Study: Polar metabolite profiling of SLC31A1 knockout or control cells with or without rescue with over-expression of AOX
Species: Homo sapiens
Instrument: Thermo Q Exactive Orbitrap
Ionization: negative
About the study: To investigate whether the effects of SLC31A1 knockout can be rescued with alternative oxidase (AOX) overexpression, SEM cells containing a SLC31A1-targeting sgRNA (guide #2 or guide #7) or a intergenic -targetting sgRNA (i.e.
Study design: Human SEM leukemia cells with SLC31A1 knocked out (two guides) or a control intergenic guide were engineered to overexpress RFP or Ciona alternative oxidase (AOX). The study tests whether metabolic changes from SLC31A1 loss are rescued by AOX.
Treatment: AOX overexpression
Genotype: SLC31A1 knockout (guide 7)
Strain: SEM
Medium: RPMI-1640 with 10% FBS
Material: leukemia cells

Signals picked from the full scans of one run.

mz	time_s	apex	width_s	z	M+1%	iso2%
175.017	607	9.2e4	8	-	-	-
202.008	607	7.6e4	8	-	-	-
168.013	607	7.1e4	20	-	-	-
266.999	607	6.9e4	12	-	-	-
557.082	608	1.4e5	20	-	-	-
185.112	608	1.1e5	31	-	-	-
310.989	608	9.7e4	11	-	-	-
198.061	608	6.7e4	12	-	-	-
455.086	609	1.2e5	11	1	31	-
262.057	610	1.6e5	12	-	-	-
150.002	610	1.1e5	24	-	-	-
232.047	611	9.4e4	14	-	-	-
411.079	613	9.7e4	15	-	-	-
121.041	613	9.1e4	46	-	-	-
124.994	613	7.5e4	15	-	-	-
302.052	614	3.5e5	23	-	-	-
347.041	614	1.8e5	14	-	-	-
399.057	614	1.4e5	17	-	-	-
205.036	614	1.0e5	27	-	-	-
112.004	614	9.5e4	20	-	-	-
125.995	614	8.5e4	8	-	-	-
276.073	614	8.3e4	8	-	-	-
287.041	614	7.7e4	24	-	-	-
426.983	614	7.1e4	8	-	-	-
207.051	614	7.0e4	9	-	-	-
164.989	614	6.8e4	9	-	-	-
257.982	616	2.5e5	4	-	-	-
229.977	616	8.9e4	21	-	-	-
294.084	616	8.3e4	19	-	-	-
382.067	616	7.6e4	6	-	-	-
103.004	616	1.1e6	9	-	-	-
337.042	616	6.6e5	15	1	13	-
369.032	616	3.0e5	12	-	-	-
361.023	616	2.1e5	17	-	-	-
355.016	616	1.5e5	9	-	-	-
153.020	616	1.1e5	43	-	-	-
157.087	616	1.1e5	40	-	-	-
380.038	616	9.4e4	6	-	-	-
189.041	616	7.3e4	8	-	-	-
437.095	616	7.1e4	26	-	-	-
377.018	617	9.2e5	18	1	15	-
394.032	617	2.7e5	17	-	-	-
376.021	617	2.5e5	14	-	-	-
363.002	617	1.3e6	14	1	11	-
395.028	617	1.1e6	15	1	15	-
407.084	617	6.3e5	29	-	-	-
431.084	617	3.5e5	25	1	20	-
362.006	617	3.4e5	9	-	-	-
100.040	617	3.1e5	289	-	-	-
385.027	617	2.4e5	12	-	-	-
407.009	617	2.1e5	18	-	-	-
387.042	617	1.8e5	12	-	-	-
116.035	617	1.5e5	72	-	-	-
154.004	617	1.4e5	12	-	-	-
463.074	617	1.3e5	14	-	-	-
107.024	617	1.3e5	18	-	-	-
86.025	617	1.2e5	47	-	-	-
527.069	617	1.1e5	9	1	13	-
229.012	617	1.1e5	9	-	-	-
116.983	617	1.0e5	24	-	-	-
501.073	617	7.3e4	11	-	-	-
293.052	619	4.6e5	22	-	-	-
78.959	619	3.0e5	8	-	-	-
261.949	620	2.7e5	22	-	-	-
171.997	620	1.5e5	12	-	-	-
185.987	620	9.2e4	38	-	-	-
367.070	620	7.6e4	11	-	-	-
382.552	620	6.8e4	5	-	-	-
322.045	622	4.8e5	11	-	-	-
198.986	622	2.7e5	40	-	-	-
187.025	622	1.8e5	20	-	-	-
389.074	622	1.4e5	23	-	-	-
408.088	622	1.2e5	27	-	-	-
152.036	622	9.0e4	32	-	-	-
229.959	622	8.0e4	21	-	-	-
231.015	622	7.3e4	15	-	-	-
259.023	623	2.4e5	15	-	-	-
441.069	623	6.9e4	26	-	-	-
88.988	624	3.5e5	15	-	-	-
462.061	624	1.3e5	11	-	-	-
125.995	624	1.1e5	17	-	-	-
279.073	624	9.2e4	21	-	-	-
140.035	624	8.8e4	31	-	-	-
356.063	624	8.7e4	11	-	-	-
318.016	624	7.6e4	10	-	-	-
135.945	624	7.1e4	15	-	-	-
140.983	624	7.0e4	6	-	-	-
257.982	625	4.6e5	3	-	-	-
333.060	625	2.5e5	9	-	-	-
259.986	625	7.0e4	6	-	-	-
295.068	625	6.6e5	19	1	9	-
78.959	625	4.4e5	8	-	-	-
319.012	625	3.3e5	9	-	-	-
197.997	625	2.1e5	21	-	-	-
257.031	625	1.6e5	18	-	-	-
273.073	625	1.6e5	9	-	-	-
329.052	625	8.3e4	18	-	-	-
99.020	625	7.9e4	6	-	-	-
365.054	625	7.9e4	8	-	-	-
461.058	627	6.5e5	12	-	-	-
348.027	627	2.4e5	11	-	-	-
197.978	627	1.7e5	18	-	-	-
459.079	627	1.6e5	21	-	-	-
507.044	627	1.4e5	6	-	-	-
421.063	627	1.2e5	24	-	-	-
465.091	627	1.2e5	15	-	-	-
481.065	627	1.1e5	23	-	-	-
172.958	627	1.0e5	24	-	-	-
333.029	627	1.0e5	9	-	-	-
345.059	627	9.1e4	11	-	-	-
133.009	627	8.9e4	11	-	-	-
305.033	627	8.8e4	9	-	-	-
195.030	627	8.3e4	12	-	-	-
271.046	627	8.3e4	23	-	-	-
199.025	627	7.2e4	15	-	-	-
303.036	628	7.5e5	14	-	-	-
521.116	628	1.5e5	18	-	-	-
365.037	628	1.3e5	11	-	-	-
241.036	628	7.3e4	38	-	-	-
136.033	630	1.1e6	5	-	-	-
392.016	630	1.1e6	8	-	-	-
349.023	630	8.4e5	14	1	11	-
161.046	630	7.0e5	12	-	-	-
275.041	630	6.4e5	15	1	10	-
537.055	630	3.5e5	8	1	14	-
391.089	630	3.3e5	14	-	-	-
259.046	630	2.5e5	18	-	-	-
379.069	630	2.4e5	17	-	-	-
365.073	630	2.2e5	17	-	-	-
154.004	630	1.4e5	6	-	-	-
110.991	630	1.3e5	68	-	-	-
239.078	630	1.1e5	11	-	-	-
539.070	630	1.1e5	15	1	13	-
521.060	630	9.6e4	11	-	-	-
213.041	630	9.6e4	14	-	-	-
143.035	630	8.4e4	23	-	-	-
509.060	630	8.3e4	9	-	-	-
599.111	630	8.1e4	17	-	-	-
357.971	630	7.5e4	11	-	-	-
168.991	631	5.2e5	12	-	-	-
78.959	631	2.8e5	14	-	-	-
146.025	631	1.3e5	35	-	-	-
395.017	631	1.2e5	14	-	-	-
222.062	631	1.2e5	9	-	-	-
159.030	631	9.9e4	20	-	-	-
215.033	631	8.7e4	11	-	-	-
156.996	631	8.1e4	23	-	-	-
153.946	631	6.9e4	14	-	-	-
395.064	631	6.8e4	9	-	-	-
493.064	632	1.1e5	23	-	-	-
579.103	633	1.8e5	14	1	30	-
324.066	633	1.6e5	17	-	-	-
326.974	633	1.5e5	9	-	-	-
304.040	633	1.1e5	14	-	-	-
531.084	633	9.6e4	16	1	17	-
120.999	633	9.4e4	40	-	-	-
357.047	633	8.6e4	17	-	-	-
101.061	633	8.4e4	34	-	-	-
426.982	633	7.0e4	8	-	-	-
466.090	633	6.9e4	23	-	-	-
88.988	634	8.9e5	8	-	-	-
459.001	634	2.4e5	25	-	-	-
279.036	634	2.3e5	17	-	-	-
477.070	634	2.2e5	11	-	-	-
135.045	634	1.6e5	11	-	-	-
154.996	634	1.4e5	8	-	-	-
424.055	634	1.2e5	9	-	-	-
87.045	634	1.1e5	40	-	-	-
511.076	634	9.4e4	34	-	-	-
439.025	634	8.7e4	15	-	-	-
157.051	634	8.4e4	12	-	-	-
272.042	634	8.1e4	8	-	-	-
335.074	634	7.2e4	8	-	-	-
458.041	634	6.8e4	31	-	-	-
247.046	635	6.1e5	12	-	-	-
423.071	635	2.1e5	32	-	-	-
135.024	636	1.5e6	17	-	-	-
135.034	636	1.3e6	20	-	-	-
135.071	636	6.4e5	15	-	-	-
257.982	636	3.2e5	3	-	-	-
207.004	636	3.0e5	8	-	-	-
135.019	636	2.3e5	12	-	-	-
249.062	636	2.2e5	9	-	-	-
135.046	636	2.0e5	12	-	-	-
138.986	636	1.3e5	11	-	-	-
105.758	636	1.1e5	21	-	-	-
262.057	636	9.7e4	11	-	-	-
467.047	636	9.4e4	11	-	-	-
185.082	636	8.4e4	29	-	-	-
307.048	637	4.8e5	17	-	-	-
598.104	637	8.0e4	9	-	-	-
209.019	637	7.3e5	21	-	-	-
135.037	637	5.6e5	15	-	-	-
72.993	637	4.0e5	9	-	-	-
273.025	637	3.3e5	20	-	-	-
422.993	637	3.1e5	24	-	-	-
467.086	637	2.8e5	18	-	-	-
438.023	637	2.6e5	23	-	-	-
438.982	637	2.1e5	14	1	17	-
437.007	637	1.6e5	14	-	-	-
306.052	637	1.5e5	9	-	-	-
171.067	637	1.1e5	38	-	-	-
497.056	637	1.1e5	18	-	-	-
381.039	637	1.1e5	4	-	-	-
262.029	637	8.0e4	12	-	-	-
237.025	637	7.8e4	14	-	-	-
280.983	637	7.8e4	5	-	-	-
248.049	637	7.8e4	9	-	-	-
123.056	637	7.1e4	35	-	-	-
89.024	639	1.4e6	78	-	-	-
217.036	639	1.4e6	14	1	10	-
117.019	639	1.3e6	11	-	-	-
88.988	639	1.1e6	5	-	-	-
456.994	639	8.6e5	21	-	-	-
261.025	639	7.4e5	13	-	-	-
279.053	639	3.5e5	32	-	-	-
422.999	639	2.5e5	9	-	-	-
257.982	639	2.4e5	3	-	-	-
228.984	639	1.2e5	3	-	-	-
365.085	639	1.0e5	8	-	-	-
332.063	639	9.3e4	14	-	-	-
449.075	639	8.6e4	5	-	-	-
181.992	639	8.2e4	8	-	-	-
445.005	639	8.1e4	15	-	-	-
134.988	640	7.6e5	9	-	-	-
135.023	640	5.7e5	17	-	-	-
157.012	640	3.8e5	44	-	-	-
135.013	640	2.4e5	12	-	-	-
135.021	640	2.3e5	14	-	-	-
289.033	640	2.2e5	12	-	-	-
197.010	640	2.1e5	14	-	-	-
195.051	640	1.7e5	21	-	-	-
457.996	640	1.5e5	18	-	-	-
74.001	640	1.4e5	14	-	-	-
207.093	640	1.3e5	15	-	-	-
206.935	640	1.2e5	15	-	-	-
647.007	640	1.0e5	9	-	-	-
129.092	640	9.6e4	14	-	-	-
534.968	642	1.6e5	11	-	-	-
228.997	642	6.0e5	47	-	-	-
452.993	642	2.3e5	17	-	-	-
116.035	642	1.9e5	307	-	-	-
317.052	642	1.8e5	13	-	-	-
154.996	642	1.4e5	6	-	-	-
112.999	642	1.4e5	50	-	-	-
233.031	642	1.3e5	11	-	-	-
237.093	642	9.0e4	5	-	-	-
625.110	642	7.8e4	11	-	-	-
243.015	642	7.6e4	5	-	-	-
124.994	642	7.4e4	9	-	-	-
509.115	642	6.9e4	5	-	-	-
311.063	643	8.3e5	17	1	14	-
88.988	643	8.7e5	15	-	-	-
416.041	643	3.6e5	16	1	28	-
197.977	643	1.9e5	12	-	-	-
135.015	643	1.2e5	8	-	-	-
172.026	643	9.6e4	8	-	-	-
108.992	643	8.3e4	9	-	-	-
288.918	643	7.1e4	5	-	-	-
291.036	645	2.2e5	34	-	-	-
164.057	645	1.9e5	14	-	-	-
445.060	645	1.2e5	22	-	-	-
378.037	646	7.2e5	26	-	-	-
362.042	646	5.6e5	20	-	-	-
423.053	646	3.3e5	24	-	-	-
78.959	646	2.0e5	11	-	-	-
176.020	646	1.8e5	11	-	-	-
439.092	646	1.7e5	8	-	-	-
633.002	646	1.4e5	14	-	-	-
171.067	646	1.4e5	17	-	-	-
310.989	646	1.2e5	23	-	-	-
149.046	646	1.1e5	26	-	-	-
229.036	646	1.1e5	26	-	-	-
120.999	646	9.2e4	20	-	-	-
399.058	646	8.3e4	5	-	-	-
130.015	646	8.1e4	6	-	-	-
422.793	646	7.8e4	8	-	-	-
578.961	646	6.8e4	21	-	-	-
351.038	648	6.3e5	40	1	15	-
134.988	648	4.7e5	12	-	-	-
380.037	648	4.1e5	20	-	-	-
282.021	648	1.7e5	9	-	-	-
104.035	648	1.2e5	11	-	-	-
405.001	648	1.1e5	13	-	-	-
197.912	648	8.8e4	32	-	-	-
365.085	648	8.5e4	5	-	-	-
426.983	648	8.1e4	5	-	-	-
172.986	648	7.2e4	9	-	-	-
185.082	648	7.2e4	12	-	-	-
368.009	648	7.0e4	5	-	-	-
109.029	648	6.8e4	6	-	-	-
317.016	649	1.7e5	14	-	-	-
379.069	649	2.9e5	14	-	-	-
323.030	649	1.9e5	10	-	-	-
249.026	649	1.2e5	19	-	-	-
99.020	649	8.6e4	23	-	-	-
555.122	649	7.7e4	9	-	-	-
107.991	649	7.4e4	6	-	-	-
275.014	649	7.4e4	11	-	-	-
254.992	651	1.8e5	13	-	-	-
154.003	651	1.6e5	12	-	-	-
189.022	651	1.5e5	23	-	-	-
527.069	651	1.0e5	29	1	16	-
251.041	651	7.8e4	24	-	-	-
165.029	651	7.8e4	6	-	-	-
380.065	652	1.0e6	15	1	17	6
461.058	653	5.3e5	14	1	19	-
197.977	653	2.1e5	6	-	-	-
153.019	653	1.2e5	18	-	-	-
197.913	653	1.2e5	12	-	-	-
424.055	653	9.0e4	24	-	-	-
198.004	653	8.5e4	6	-	-	-
437.007	653	7.9e4	11	-	-	-
268.040	653	7.7e4	11	-	-	-
121.041	653	7.2e4	11	-	-	-
130.015	653	6.9e4	6	-	-	-
505.989	653	6.7e4	14	-	-	-
309.047	654	8.4e5	17	1	13	-
127.004	654	1.2e6	11	-	-	-
71.014	654	3.0e5	24	-	-	-
335.074	654	1.3e5	14	-	-	-
179.020	654	1.1e5	12	-	-	-
289.116	654	1.0e5	9	-	-	-
234.062	654	9.5e4	12	-	-	-
237.026	654	8.8e4	15	-	-	-
509.060	654	7.9e4	21	-	-	-
185.987	654	7.0e4	9	-	-	-
570.075	655	1.6e5	11	-	-	-
362.052	656	1.1e6	12	-	-	-
99.009	656	1.0e6	6	-	-	-
483.044	656	1.9e5	15	-	-	-
276.045	656	1.2e5	8	-	-	-
329.052	656	1.1e5	12	-	-	-
168.984	656	1.0e5	18	-	-	-
76.012	656	9.5e4	15	-	-	-
426.043	656	7.2e4	6	-	-	-
281.052	657	3.2e5	46	-	-	-
241.012	657	2.7e5	10	-	-	-
263.041	657	2.7e5	25	1	12	-
132.030	657	1.2e5	15	-	-	-
355.053	657	9.6e4	24	-	-	-
175.036	657	9.5e4	8	-	-	-
417.069	658	1.6e5	17	-	-	-
451.074	659	7.2e5	14	-	-	-
275.041	659	6.9e5	17	-	-	-
88.988	659	6.5e5	6	-	-	-
299.041	659	2.4e5	13	1	18	-
337.042	659	2.4e5	18	-	-	-
357.047	659	2.3e5	13	-	-	-
363.056	659	1.5e5	15	-	-	-
221.031	659	1.4e5	20	-	-	-
172.958	659	8.7e4	6	-	-	-
242.176	659	8.3e4	8	-	-	-
185.112	659	8.0e4	14	-	-	-
667.025	659	7.7e4	43	-	-	-
135.025	660	4.9e5	12	-	-	-
319.045	660	1.9e5	14	-	-	-
201.041	660	1.2e5	29	-	-	-
139.004	660	8.8e4	29	-	-	-
177.041	660	8.3e4	21	-	-	-
505.085	662	2.0e5	14	-	-	-
479.105	662	2.0e5	31	-	-	-
350.042	662	1.7e5	32	-	-	-
452.077	662	1.7e5	15	-	-	-
153.990	662	1.6e5	14	-	-	-
143.072	662	1.1e5	35	-	-	-
201.004	662	1.1e5	18	-	-	-
84.009	662	9.3e4	51	-	-	-
159.030	662	9.1e4	12	-	-	-
150.002	662	8.1e4	14	-	-	-
171.030	662	7.9e4	28	-	-	-
257.982	663	1.2e5	3	-	-	-
154.003	663	2.0e5	17	-	-	-
557.083	663	1.7e5	14	-	-	-
78.959	663	1.4e5	5	-	-	-
239.004	663	1.0e5	21	-	-	-
198.061	663	1.0e5	15	-	-	-
206.031	663	1.0e5	15	-	-	-
157.087	663	9.6e4	40	-	-	-
101.061	663	9.1e4	43	-	-	-
154.048	663	9.0e4	25	-	-	-
319.068	663	8.2e4	41	-	-	-
406.044	663	7.8e4	9	-	-	-
421.043	663	7.2e4	13	-	-	-
433.063	665	2.1e5	15	-	-	-
368.978	665	1.4e5	11	-	-	-
118.030	665	1.0e5	166	-	-	-
539.126	665	8.7e4	31	-	-	-
187.098	665	7.4e4	25	-	-	-
140.035	665	7.1e4	17	-	-	-
435.115	666	7.8e4	23	-	-	-
334.011	666	1.2e6	11	-	-	-
72.993	666	3.7e5	11	-	-	-
343.032	666	3.6e5	17	-	-	-
246.991	666	3.4e5	8	-	-	-
303.084	666	2.8e5	9	-	-	-
135.039	666	1.5e5	12	-	-	-
161.036	666	1.2e5	50	-	-	-
245.994	666	1.1e5	9	-	-	-
285.073	666	9.4e4	9	-	-	-
